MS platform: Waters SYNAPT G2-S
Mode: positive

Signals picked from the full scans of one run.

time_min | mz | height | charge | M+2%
7.88 | 738.363 | 4.4e3 | - | -
7.88 | 177.127 | 4.3e3 | - | -
7.88 | 245.189 | 4.3e3 | - | -
7.88 | 177.091 | 4.3e3 | - | -
7.88 | 810.290 | 4.3e3 | - | -
7.88 | 192.080 | 4.1e3 | - | -
7.88 | 768.370 | 3.9e3 | - | -
7.88 | 163.148 | 3.9e3 | - | -
7.88 | 107.049 | 3.8e3 | - | -
7.88 | 714.402 | 3.8e3 | - | -
7.88 | 225.163 | 3.7e3 | - | -
7.88 | 241.194 | 3.7e3 | - | -
7.88 | 897.426 | 3.6e3 | - | -
7.88 | 784.337 | 3.6e3 | - | -
7.88 | 213.163 | 3.5e3 | - | -
7.88 | 696.400 | 3.5e3 | - | -
7.88 | 235.169 | 3.5e3 | - | -
7.88 | 224.119 | 3.5e3 | - | -
7.88 | 1176.535 | 3.4e3 | - | -
7.88 | 177.163 | 3.2e3 | - | -
7.88 | 709.370 | 3.2e3 | - | -
7.88 | 205.122 | 3.2e3 | - | -
7.88 | 193.158 | 3.2e3 | - | -
7.88 | 151.111 | 3.1e3 | - | -
7.88 | 1119.586 | 3.1e3 | - | -
7.88 | 109.065 | 3.0e3 | - | -
7.88 | 704.334 | 2.9e3 | - | -
7.88 | 189.090 | 2.8e3 | - | -
7.88 | 149.132 | 2.8e3 | - | -
7.91 | 317.332 | 2.6e4 | - | -
7.91 | 317.433 | 2.2e4 | - | -
7.91 | 317.239 | 2.2e4 | - | -
7.91 | 448.154 | 1.8e4 | 1 | -
7.91 | 823.278 | 1.5e4 | 1 | -
7.91 | 335.410 | 1.0e4 | - | -
7.91 | 335.452 | 7.0e3 | - | -
7.91 | 402.147 | 3.6e3 | - | -
7.91 | 337.129 | 3.3e3 | - | -
7.91 | 731.360 | 3.2e3 | - | -
7.95 | 407.150 | 1.4e5 | 1 | 58
7.95 | 317.284 | 1.0e5 | - | -
7.95 | 240.232 | 6.9e4 | 1 | -
7.95 | 372.205 | 6.4e4 | 1 | -
7.95 | 288.252 | 4.0e4 | - | -
7.95 | 411.147 | 3.0e4 | 1 | 19
7.95 | 365.276 | 2.9e4 | - | -
7.95 | 381.250 | 2.1e4 | - | -
7.95 | 379.185 | 1.5e4 | - | -
7.95 | 363.199 | 1.5e4 | 2 | -
7.95 | 405.155 | 7.8e3 | - | -
7.95 | 762.334 | 6.8e3 | - | -
7.95 | 796.317 | 3.2e3 | - | -
7.95 | 414.146 | 2.8e3 | - | -
7.98 | 406.143 | 7.0e4 | - | -
7.98 | 447.169 | 6.2e4 | 1 | 7
7.98 | 343.294 | 3.1e4 | - | -
7.98 | 187.087 | 1.7e4 | 2 | -
7.98 | 196.093 | 1.7e4 | 2 | -
7.98 | 425.160 | 1.4e4 | 1 | 88
7.98 | 214.252 | 1.4e4 | - | -
7.98 | 450.177 | 1.3e4 | 1 | 36
7.98 | 377.189 | 1.2e4 | - | -
7.98 | 391.141 | 1.0e4 | - | -
7.98 | 405.184 | 9.3e3 | - | -
7.98 | 178.081 | 9.2e3 | - | -
7.98 | 424.153 | 7.9e3 | - | -
7.98 | 395.199 | 7.1e3 | - | -
7.98 | 409.188 | 6.2e3 | - | -
7.98 | 195.074 | 6.2e3 | - | -
7.98 | 429.157 | 5.7e3 | - | -
7.98 | 404.147 | 4.2e3 | - | -
7.98 | 165.092 | 4.1e3 | - | -
7.98 | 445.173 | 3.8e3 | - | -
7.98 | 423.194 | 3.6e3 | - | -
7.98 | 206.582 | 3.0e3 | - | -
8.02 | 230.247 | 1.5e5 | 1 | -
8.02 | 288.289 | 2.0e4 | - | -
8.02 | 205.098 | 9.1e3 | 2 | -
8.02 | 186.068 | 7.5e3 | 2 | -
8.02 | 214.103 | 2.8e3 | - | -
8.05 | 244.263 | 6.7e4 | 1 | -
8.05 | 304.284 | 1.9e4 | - | -
8.05 | 200.237 | 4.9e3 | - | -
8.05 | 271.187 | 4.7e3 | - | -
8.08 | 351.214 | 9.8e3 | 1 | -
8.08 | 302.268 | 7.8e3 | - | -
8.08 | 349.198 | 4.0e3 | - | -
8.08 | 291.194 | 3.2e3 | - | -
8.13 | 113.964 | 1.8e4 | - | -
8.13 | 128.951 | 1.2e4 | - | -
8.13 | 148.977 | 6.5e3 | - | -
8.16 | 303.231 | 1.3e4 | 1 | -
8.16 | 131.974 | 9.1e3 | - | -
8.16 | 316.929 | 5.0e3 | - | -
8.16 | 146.961 | 4.0e3 | - | -
8.16 | 318.927 | 3.2e3 | - | -
8.16 | 241.883 | 3.1e3 | - | -
8.16 | 72.937 | 3.0e3 | - | -
8.20 | 149.023 | 1.2e4 | - | -
8.20 | 130.966 | 9.4e3 | - | -
8.20 | 245.078 | 8.0e3 | - | -
8.20 | 417.223 | 7.4e3 | 1 | -
8.20 | 361.235 | 4.1e3 | - | -
8.20 | 268.263 | 3.4e3 | - | -
8.20 | 120.024 | 3.2e3 | - | -
8.27 | 318.299 | 2.5e4 | - | -
8.27 | 156.042 | 4.0e3 | - | -
8.27 | 172.170 | 2.8e3 | - | -
8.30 | 437.191 | 4.5e3 | - | -
8.30 | 118.086 | 3.8e3 | - | -
8.37 | 228.268 | 8.4e3 | - | -
8.37 | 186.068 | 4.7e3 | - | -
8.37 | 195.074 | 4.2e3 | - | -
8.37 | 363.199 | 3.0e3 | - | -
8.41 | 317.210 | 5.4e5 | 1 | -
8.41 | 357.202 | 4.7e5 | 1 | -
8.41 | 299.200 | 3.0e5 | 1 | -
8.41 | 335.221 | 2.8e5 | - | -
8.41 | 373.176 | 1.1e5 | - | -
8.41 | 281.189 | 5.3e4 | 1 | -
8.41 | 391.140 | 3.8e4 | 1 | 38
8.41 | 389.139 | 2.9e4 | 1 | -
8.41 | 215.142 | 2.5e4 | - | -
8.41 | 185.096 | 2.3e4 | - | -
8.41 | 203.106 | 1.9e4 | 1 | -
8.41 | 282.278 | 1.8e4 | - | -
8.41 | 722.346 | 1.7e4 | - | -
8.41 | 388.132 | 1.7e4 | - | -
8.41 | 723.349 | 1.4e4 | - | -
8.41 | 379.184 | 1.2e4 | 1 | -
8.41 | 187.088 | 1.1e4 | - | -
8.41 | 341.229 | 1.1e4 | - | -
8.41 | 375.176 | 9.3e3 | - | -
8.41 | 316.284 | 8.5e3 | - | -
8.41 | 178.082 | 8.0e3 | - | -
8.41 | 214.126 | 7.2e3 | - | -
8.41 | 707.381 | 6.0e3 | - | -
8.41 | 405.184 | 5.7e3 | - | -
8.41 | 432.166 | 5.1e3 | - | -
8.41 | 377.226 | 4.7e3 | 1 | -
8.41 | 197.096 | 4.1e3 | - | -
8.41 | 173.096 | 3.7e3 | - | -
8.41 | 183.117 | 3.7e3 | - | -
8.41 | 157.101 | 3.6e3 | - | -
8.41 | 263.179 | 3.0e3 | - | -
8.44 | 374.325 | 1.9e4 | - | -
8.44 | 316.320 | 1.2e4 | - | -
8.44 | 242.284 | 7.6e3 | - | -
8.44 | 329.229 | 4.4e3 | - | -
8.49 | 258.279 | 8.4e4 | 1 | -
8.49 | 272.294 | 5.3e4 | 1 | -
8.49 | 304.299 | 1.9e4 | - | -
8.49 | 332.315 | 1.0e4 | - | -
8.52 | 415.210 | 2.3e5 | 1 | -
8.52 | 453.166 | 1.7e5 | 1 | 9
8.52 | 437.192 | 1.4e5 | 1 | 4
8.52 | 119.085 | 3.6e4 | - | -
8.52 | 460.268 | 2.2e4 | 1 | -
8.52 | 537.810 | 5.2e3 | 2 | -
8.52 | 284.294 | 4.3e3 | - | -
8.52 | 559.823 | 4.2e3 | 2 | -
8.52 | 330.299 | 4.0e3 | - | -
8.52 | 135.081 | 3.4e3 | - | -
8.52 | 581.837 | 3.2e3 | - | -
8.52 | 557.345 | 3.0e3 | - | -
8.55 | 393.307 | 1.5e4 | - | -
8.55 | 209.189 | 1.5e4 | - | -
8.55 | 832.502 | 1.4e4 | 1 | -
8.55 | 837.457 | 1.1e4 | 1 | -
8.55 | 409.281 | 1.0e4 | - | -
8.55 | 876.528 | 9.6e3 | 1 | -
8.55 | 471.771 | 9.0e3 | 2 | -
8.55 | 881.484 | 8.6e3 | 1 | -
8.55 | 493.785 | 8.6e3 | 2 | -
8.55 | 389.228 | 8.3e3 | - | -
8.55 | 515.798 | 7.4e3 | - | -
8.55 | 920.553 | 7.2e3 | - | -
8.55 | 853.431 | 6.3e3 | 1 | -
8.55 | 449.758 | 6.2e3 | - | -
8.55 | 925.509 | 5.8e3 | - | -
8.55 | 897.459 | 5.7e3 | - | -
8.55 | 496.262 | 5.6e3 | - | -
8.55 | 430.224 | 5.5e3 | - | -
8.55 | 474.250 | 5.3e3 | - | -
8.55 | 452.237 | 5.0e3 | - | -
8.55 | 491.307 | 4.8e3 | - | -
8.55 | 349.237 | 4.6e3 | - | -
8.55 | 105.070 | 4.4e3 | - | -
8.55 | 513.320 | 4.3e3 | - | -
8.55 | 535.332 | 4.3e3 | - | -
8.55 | 427.746 | 4.2e3 | - | -
8.55 | 969.535 | 4.1e3 | - | -
8.55 | 482.236 | 4.0e3 | - | -
8.55 | 540.288 | 3.5e3 | - | -
8.55 | 518.275 | 3.2e3 | - | -
8.55 | 460.224 | 3.2e3 | - | -
8.59 | 744.450 | 3.2e4 | 1 | 9
8.59 | 749.405 | 2.5e4 | 1 | -
8.59 | 700.424 | 2.4e4 | 1 | 12
8.59 | 788.476 | 2.3e4 | 1 | 11
8.59 | 705.379 | 2.1e4 | 1 | -
8.59 | 793.432 | 1.8e4 | 1 | -
8.59 | 656.398 | 1.4e4 | 1 | -
8.59 | 765.379 | 1.3e4 | 1 | -
8.59 | 661.354 | 1.2e4 | - | -
8.59 | 721.353 | 1.1e4 | - | -
8.59 | 612.372 | 1.1e4 | - | -
8.59 | 727.423 | 9.0e3 | 1 | -
8.59 | 809.405 | 8.8e3 | 1 | -
8.59 | 617.328 | 8.6e3 | - | -
8.59 | 683.398 | 7.9e3 | 1 | -
8.59 | 568.346 | 7.6e3 | 1 | -
8.59 | 573.302 | 6.5e3 | - | -
8.59 | 677.327 | 6.3e3 | - | -
8.59 | 239.161 | 5.6e3 | - | -
8.59 | 529.275 | 5.4e3 | - | -
8.59 | 771.447 | 4.8e3 | - | -
8.59 | 639.372 | 4.7e3 | - | -
8.59 | 633.302 | 4.4e3 | - | -
8.59 | 524.319 | 4.2e3 | - | -
8.59 | 595.346 | 4.2e3 | - | -
8.59 | 408.211 | 4.1e3 | - | -
8.59 | 485.249 | 3.7e3 | - | -
8.59 | 589.277 | 3.1e3 | - | -
8.59 | 441.223 | 3.0e3 | - | -
8.62 | 277.215 | 2.3e4 | 1 | -
8.62 | 285.203 | 2.2e4 | - | -
8.62 | 295.226 | 1.4e4 | 1 | -
8.62 | 369.156 | 3.6e3 | - | -
8.62 | 249.183 | 3.2e3 | - | -
8.66 | 219.174 | 3.7e4 | 1 | -
8.66 | 351.191 | 7.0e3 | - | -
8.66 | 329.229 | 4.2e3 | - | -
8.66 | 371.155 | 2.9e3 | - | -
8.69 | 288.252 | 2.7e4 | - | -
8.69 | 337.233 | 1.9e4 | 1 | -
8.69 | 167.070 | 9.6e3 | - | -
8.69 | 310.235 | 7.7e3 | - | -
8.69 | 286.309 | 7.7e3 | - | -
8.69 | 353.207 | 6.4e3 | - | -
8.69 | 191.179 | 4.7e3 | - | -
8.69 | 253.216 | 3.5e3 | - | -
8.69 | 135.117 | 3.4e3 | - | -
8.69 | 186.185 | 2.9e3 | - | -
8.73 | 253.140 | 1.8e4 | - | -
8.73 | 381.259 | 5.6e3 | - | -
8.73 | 450.299 | 2.9e3 | - | -
8.73 | 397.233 | 2.9e3 | - | -
8.76 | 337.103 | 5.0e4 | 1 | -
8.76 | 149.059 | 8.1e3 | - | -
8.76 | 244.226 | 7.8e3 | - | -
8.76 | 353.078 | 7.2e3 | - | -
8.76 | 542.322 | 7.2e3 | - | -
8.81 | 388.340 | 4.4e4 | - | -
8.81 | 229.085 | 1.3e4 | - | -
8.81 | 344.315 | 5.3e3 | - | -
8.81 | 437.139 | 3.2e3 | - | -
8.84 | 332.330 | 4.4e4 | 1 | -
8.84 | 342.336 | 2.7e4 | - | -
8.84 | 402.356 | 2.3e4 | - | -
8.84 | 359.218 | 1.2e4 | 1 | -
8.84 | 359.239 | 8.4e3 | - | -
8.84 | 315.194 | 5.5e3 | 1 | -
8.84 | 261.184 | 4.5e3 | - | -
8.84 | 354.284 | 4.3e3 | - | -
8.84 | 310.310 | 4.0e3 | - | -
8.84 | 639.943 | 3.9e3 | 2 | -
8.84 | 375.190 | 3.5e3 | - | -
8.84 | 283.262 | 3.2e3 | - | -
8.87 | 434.304 | 1.5e4 | 1 | -
8.87 | 637.465 | 3.5e3 | 2 | -
8.91 | 293.210 | 9.1e4 | 1 | -
8.91 | 284.330 | 7.0e4 | 1 | -
8.91 | 275.200 | 5.3e3 | - | -
8.91 | 494.321 | 3.4e3 | - | -
8.94 | 241.177 | 6.2e4 | 1 | -
8.94 | 333.203 | 1.6e4 | 1 | -
8.94 | 430.886 | 8.6e3 | - | -
8.94 | 376.298 | 6.9e3 | 1 | -
8.94 | 667.417 | 4.4e3 | 1 | -
8.94 | 620.408 | 4.3e3 | 2 | -
8.94 | 339.249 | 3.8e3 | - | -
8.94 | 367.140 | 3.0e3 | - | -
8.98 | 617.930 | 7.6e3 | 2 | -
8.98 | 428.371 | 6.9e3 | 1 | -
8.98 | 133.975 | 3.0e3 | - | -
9.01 | 200.200 | 1.2e4 | - | -
9.01 | 299.219 | 3.5e3 | - | -
9.01 | 650.411 | 3.4e3 | - | -
9.01 | 349.176 | 3.2e3 | - | -
9.01 | 307.226 | 3.0e3 | - | -
9.05 | 568.337 | 7.9e4 | 1 | 11
9.05 | 615.452 | 5.8e3 | 2 | -
9.05 | 625.921 | 4.4e3 | 2 | -
9.05 | 628.395 | 3.2e3 | 2 | -
9.08 | 544.338 | 5.9e4 | 1 | -
9.08 | 324.325 | 1.8e4 | - | -
9.08 | 314.341 | 8.2e3 | - | -
9.08 | 598.395 | 5.1e3 | 2 | -
9.08 | 702.408 | 4.4e3 | 2 | -
9.08 | 765.965 | 4.0e3 | 2 | -
9.08 | 746.429 | 3.8e3 | 2 | -
9.08 | 787.979 | 3.0e3 | - | -
9.11 | 520.338 | 1.7e5 | 1 | 5
9.11 | 358.979 | 2.0e4 | 1 | 70
9.11 | 227.200 | 6.4e3 | - | -
9.11 | 743.953 | 4.3e3 | 2 | -
9.11 | 721.941 | 4.3e3 | 2 | -
9.11 | 677.915 | 3.9e3 | 2 | -
9.11 | 699.930 | 3.9e3 | 2 | -
9.11 | 680.392 | 3.7e3 | - | -
9.11 | 724.421 | 3.5e3 | - | -
9.11 | 754.419 | 3.1e3 | - | -
9.11 | 732.404 | 2.9e3 | - | -
9.11 | 688.380 | 2.9e3 | - | -
9.16 | 335.221 | 1.8e5 | 1 | -
9.16 | 317.210 | 1.7e5 | 1 | -
9.16 | 299.199 | 4.1e4 | 1 | -
9.16 | 416.372 | 3.8e4 | - | -
9.16 | 289.215 | 1.5e4 | 1 | -
9.16 | 271.205 | 1.3e4 | - | -
9.16 | 595.917 | 9.1e3 | - | -
9.16 | 281.189 | 6.8e3 | - | -
9.16 | 372.346 | 6.7e3 | - | -
9.16 | 349.236 | 6.0e3 | - | -
9.16 | 201.127 | 3.1e3 | - | -
9.19 | 279.231 | 6.8e5 | 1 | 2
9.19 | 319.223 | 7.1e4 | 1 | -
9.19 | 335.151 | 4.8e4 | 1 | 38
9.19 | 289.153 | 4.8e4 | - | -
9.19 | 430.387 | 2.8e4 | - | -
9.19 | 261.221 | 2.8e4 | 1 | -
9.19 | 235.169 | 2.3e4 | - | -
9.19 | 360.361 | 2.0e4 | - | -
9.19 | 243.210 | 1.6e4 | - | -
9.19 | 209.153 | 1.3e4 | - | -
9.19 | 333.148 | 1.3e4 | - | -
9.19 | 137.132 | 1.2e4 | - | -
9.19 | 223.169 | 1.1e4 | - | -
9.19 | 95.086 | 8.8e3 | - | -
9.19 | 123.117 | 8.8e3 | - | -
9.19 | 173.132 | 8.3e3 | - | -
9.19 | 109.101 | 7.5e3 | - | -
9.19 | 151.148 | 6.7e3 | - | -
9.19 | 195.138 | 6.3e3 | - | -
9.19 | 81.070 | 5.9e3 | - | -
9.19 | 317.179 | 5.6e3 | - | -
9.19 | 187.148 | 5.3e3 | - | -
9.19 | 191.143 | 4.7e3 | - | -
9.19 | 606.383 | 4.3e3 | - | -
9.19 | 237.184 | 4.0e3 | - | -
9.19 | 301.074 | 3.5e3 | - | -
9.19 | 163.111 | 3.3e3 | - | -
9.19 | 584.926 | 3.2e3 | 2 | -
9.19 | 131.085 | 3.2e3 | - | -
9.19 | 163.148 | 3.1e3 | - | -
9.23 | 298.346 | 4.3e4 | - | -
9.23 | 161.096 | 1.3e4 | - | -
9.23 | 249.184 | 1.1e4 | - | -
9.23 | 593.439 | 7.6e3 | 2 | -
9.23 | 648.437 | 2.8e3 | - | -
9.26 | 343.223 | 8.4e3 | - | -
9.26 | 596.418 | 6.5e3 | 2 | -
9.26 | 582.394 | 4.0e3 | - | -
9.30 | 384.382 | 2.7e4 | - | -
9.30 | 257.211 | 1.3e4 | - | -
9.30 | 179.143 | 1.1e4 | - | -
9.30 | 589.842 | 8.1e3 | - | -
9.30 | 611.855 | 7.1e3 | - | -
9.30 | 584.369 | 5.1e3 | 2 | -
9.30 | 631.393 | 4.8e3 | - | -
9.30 | 257.189 | 4.4e3 | - | -
9.30 | 634.369 | 4.0e3 | - | -
9.33 | 277.215 | 1.0e5 | 1 | -
9.33 | 365.135 | 4.4e4 | 1 | -
9.33 | 295.226 | 2.3e4 | 1 | -
9.33 | 546.353 | 1.8e4 | - | -
9.33 | 355.223 | 1.6e4 | - | -
9.33 | 545.816 | 1.2e4 | - | -
9.33 | 567.829 | 1.0e4 | 2 | -
9.33 | 377.206 | 1.0e4 | - | -
9.33 | 573.904 | 1.0e4 | 2 | -
9.33 | 523.803 | 9.3e3 | 2 | -
9.33 | 351.146 | 8.1e3 | - | -
9.33 | 543.338 | 7.9e3 | - | -
9.33 | 565.351 | 7.1e3 | - | -
9.33 | 333.181 | 7.0e3 | - | -
9.33 | 259.205 | 6.5e3 | - | -
9.33 | 161.132 | 4.8e3 | - | -
9.33 | 562.913 | 4.3e3 | - | -
9.33 | 499.313 | 4.3e3 | - | -
9.33 | 576.383 | 4.0e3 | 2 | -
9.33 | 554.400 | 3.7e3 | - | -
9.37 | 317.209 | 9.5e4 | 1 | -
9.37 | 335.221 | 6.8e4 | 1 | -
9.37 | 357.202 | 2.3e4 | - | -
9.37 | 203.106 | 2.0e4 | - | -
9.37 | 892.538 | 1.7e4 | 1 | -
9.37 | 277.179 | 1.6e4 | - | -
9.37 | 936.564 | 1.5e4 | 1 | -
